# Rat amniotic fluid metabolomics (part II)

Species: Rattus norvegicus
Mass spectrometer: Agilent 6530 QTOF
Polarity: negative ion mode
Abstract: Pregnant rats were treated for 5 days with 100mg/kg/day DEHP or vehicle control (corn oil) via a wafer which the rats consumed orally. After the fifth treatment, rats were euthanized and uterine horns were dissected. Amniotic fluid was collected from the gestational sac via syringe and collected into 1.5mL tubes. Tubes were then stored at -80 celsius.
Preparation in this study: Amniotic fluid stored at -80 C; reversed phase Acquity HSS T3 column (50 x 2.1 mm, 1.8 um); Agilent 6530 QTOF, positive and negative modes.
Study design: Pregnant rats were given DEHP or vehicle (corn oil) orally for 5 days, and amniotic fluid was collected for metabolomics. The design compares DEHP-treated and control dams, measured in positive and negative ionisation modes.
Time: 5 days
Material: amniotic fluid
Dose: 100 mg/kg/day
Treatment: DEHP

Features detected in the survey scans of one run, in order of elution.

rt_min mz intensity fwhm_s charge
3.00 240.978 1.5e3 6 -
3.00 358.148 1.4e3 4 -
3.00 527.184 1.3e3 4 -
3.01 281.107 1.5e3 9 -
3.01 87.046 1.1e3 9 -
3.05 130.963 9.2e2 33 -
3.05 422.062 1.1e3 7 -
3.06 225.086 1.8e3 4 -
3.10 330.116 3.6e3 17 1
3.12 340.035 1.3e3 12 -
3.14 422.064 1.6e3 16 -
3.15 339.050 9.3e2 8 -
3.15 370.044 1.1e3 16 -
3.15 355.081 1.0e3 11 -
3.16 412.036 9.9e2 23 -
3.20 308.081 1.1e3 12 -
3.20 484.036 9.8e2 25 -
3.20 219.240 1.6e3 5 -
3.20 248.961 1.3e3 13 -
3.21 344.048 3.0e3 18 -
3.22 416.050 2.5e3 20 -
3.22 355.079 1.1e3 10 -
3.24 406.021 1.2e3 23 -
3.25 344.045 2.7e3 9 -
3.26 346.040 1.0e3 6 -
3.27 490.125 2.2e3 3 -
3.27 342.970 1.5e3 6 -
3.27 344.976 1.5e3 3 -
3.27 491.132 1.3e3 10 -
3.27 475.166 1.0e3 4 -
3.28 382.100 4.1e3 6 1
3.28 96.961 3.7e3 16 -
3.28 935.365 3.3e3 5 1
3.28 146.082 2.4e3 12 -
3.28 511.137 2.1e3 10 1
3.28 579.137 2.1e3 13 1
3.28 332.097 1.8e3 14 -
3.28 710.243 1.7e3 4 1
3.28 762.258 1.6e3 4 -
3.28 318.031 1.5e3 8 1
3.28 344.972 1.5e3 4 -
3.28 752.230 1.5e3 5 -
3.28 481.177 1.3e3 6 1
3.28 306.992 1.1e3 4 -
3.28 378.945 1.1e3 4 -
3.29 343.976 4.3e3 6 -
3.29 345.974 2.8e3 6 -
3.29 302.057 2.6e3 13 -
3.29 589.153 2.3e3 13 -
3.29 758.246 1.8e3 4 1
3.29 941.381 1.3e3 5 1
3.29 595.165 1.3e3 15 -
3.29 529.104 1.2e3 6 -
3.29 993.319 1.0e3 4 -
3.29 307.997 9.1e2 5 -
3.31 453.096 1.2e3 5 -
3.32 358.148 3.3e3 3 -
3.32 330.117 2.7e3 3 -
3.35 229.068 9.8e2 9 -
3.35 149.027 2.2e3 4 -
3.36 207.931 1.0e3 11 -
3.36 177.011 9.8e2 8 -
3.37 247.013 9.2e2 12 -
3.38 310.931 1.5e3 12 -
3.39 179.055 1.1e3 35 -
3.39 235.926 9.3e2 5 -
3.40 242.943 4.0e3 13 -
3.42 102.957 2.4e3 10 -
3.42 130.965 9.6e2 6 -
3.45 164.932 3.5e3 13 -
3.45 232.918 1.2e3 4 -
3.45 304.916 1.1e3 5 -
3.45 248.961 1.8e3 12 -
3.45 235.925 9.5e2 6 -
3.45 130.962 9.2e2 8 -
3.46 157.012 2.0e3 13 -
3.46 166.925 1.2e3 12 -
3.47 197.024 1.0e3 5 -
3.48 175.008 4.6e3 11 -
3.48 207.932 9.6e2 8 -
3.49 215.032 1.7e3 14 -
3.49 146.981 1.5e3 13 -
3.50 229.070 3.3e3 2 -
3.50 177.013 1.3e3 4 -
3.50 201.039 1.0e3 3 -
3.50 257.100 4.1e3 2 -
3.50 343.129 1.9e3 3 -
3.53 254.080 3.2e3 8 -
3.53 256.077 1.2e3 8 -
3.54 253.117 1.6e3 4 -
3.54 325.017 1.3e3 3 -
3.55 331.024 1.2e3 11 -
3.55 719.190 1.4e3 7 1
3.55 549.098 1.2e3 5 -
3.55 349.013 9.6e2 9 -
3.56 301.065 3.5e3 9 -
3.56 145.052 3.2e3 5 -
3.56 323.022 2.4e3 9 -
3.56 265.035 2.2e3 8 1
3.56 877.276 2.1e3 6 1
3.56 195.112 9.2e2 6 -
3.57 249.087 1.8e3 8 1
3.57 135.029 1.6e3 7 -
3.57 559.108 1.6e3 7 -
3.57 144.067 1.4e3 5 -
3.57 871.258 1.1e3 5 -
3.57 881.285 1.1e3 6 1
3.57 221.095 1.1e3 5 -
3.57 667.174 1.0e3 5 1
3.57 495.116 9.9e2 8 -
3.57 702.146 9.7e2 4 1
3.57 550.090 9.6e2 7 -
3.57 713.178 9.5e2 7 -
3.58 655.224 4.3e3 6 1
3.58 649.211 3.7e3 5 1
3.58 487.113 3.0e3 7 1
3.58 870.258 2.7e3 5 1
3.58 841.305 1.9e3 5 1
3.58 207.076 1.6e3 4 -
3.58 219.105 1.6e3 8 -
3.58 717.190 1.6e3 6 1
3.58 868.263 1.5e3 5 1
3.58 204.212 1.3e3 6 -
3.58 839.309 1.1e3 5 1
3.58 715.177 1.1e3 7 1
3.58 667.179 9.4e2 6 1
3.58 552.093 9.1e2 7 -
3.59 240.074 3.4e3 6 -
3.59 489.108 3.4e3 7 1
3.59 325.014 1.6e3 9 -
3.59 875.277 1.5e3 6 1
3.59 709.162 1.4e3 6 -
3.59 883.291 1.3e3 6 1
3.59 251.074 1.0e3 4 -
3.59 711.163 1.0e3 7 -
3.59 525.137 9.2e2 7 1
3.60 497.140 4.0e3 7 1
3.60 481.096 1.7e3 7 1
3.60 405.223 1.1e3 5 -
3.60 523.141 1.1e3 6 -
3.60 551.086 1.1e3 8 -
3.60 251.078 1.1e3 6 -
3.60 346.093 9.4e2 6 -
3.60 195.051 9.1e2 10 -
3.60 274.068 1.7e3 9 -
3.60 561.106 1.3e3 8 -
3.60 99.046 1.1e3 8 -
3.61 335.036 2.7e3 10 -
3.62 339.057 4.0e3 10 -
3.62 401.028 2.5e3 10 -
3.62 341.052 1.7e3 10 -
3.63 329.029 1.5e3 11 -
3.64 315.093 1.2e3 11 -
3.64 403.022 9.5e2 10 -
3.65 382.100 4.7e3 4 -
3.65 89.025 2.5e3 14 -
3.65 146.982 2.0e3 9 -
3.65 293.063 1.1e3 3 -
3.65 130.961 9.5e2 8 -
3.66 157.012 2.6e3 11 -
3.66 201.036 1.0e3 3 -
3.67 310.115 1.0e3 7 -
3.67 458.178 9.2e2 8 -
3.68 215.033 1.9e3 10 -
3.70 197.023 1.4e3 14 -
3.70 190.928 1.3e3 64 -
3.71 178.976 1.3e3 36 -
3.75 218.978 9.3e2 15 -
3.80 249.037 2.1e3 7 -
3.85 332.098 1.5e3 6 -
3.85 422.114 1.1e3 4 -
3.86 286.094 1.3e3 5 -
3.86 318.003 1.3e3 4 -
3.87 473.194 3.2e3 4 1
3.87 316.004 1.8e3 4 -
3.87 308.135 1.6e3 5 -
3.87 286.091 1.4e3 5 -
3.88 437.218 1.2e3 4 1
3.88 300.901 9.1e2 7 -
3.94 178.976 1.6e3 33 -
3.95 248.962 1.9e3 37 -
3.95 197.023 1.6e3 16 -
4.00 207.051 1.1e3 37 -
4.02 207.931 1.3e3 40 -
4.05 137.024 1.1e3 10 -
4.05 136.862 9.8e2 27 -
4.06 190.054 1.2e3 12 -
4.08 215.033 1.4e3 32 -
4.10 170.943 9.6e2 30 -
4.11 104.954 1.0e3 23 -
4.14 92.928 9.8e2 25 -
4.15 284.125 1.8e3 10 -
4.15 304.914 1.4e3 63 -
4.19 310.931 1.8e3 40 -
4.21 222.077 2.8e3 5 -
4.27 203.082 1.8e3 7 -
4.28 254.081 1.3e3 5 -
4.28 218.104 1.3e3 6 -
4.29 349.089 1.2e3 6 -
4.29 255.002 9.4e2 9 -
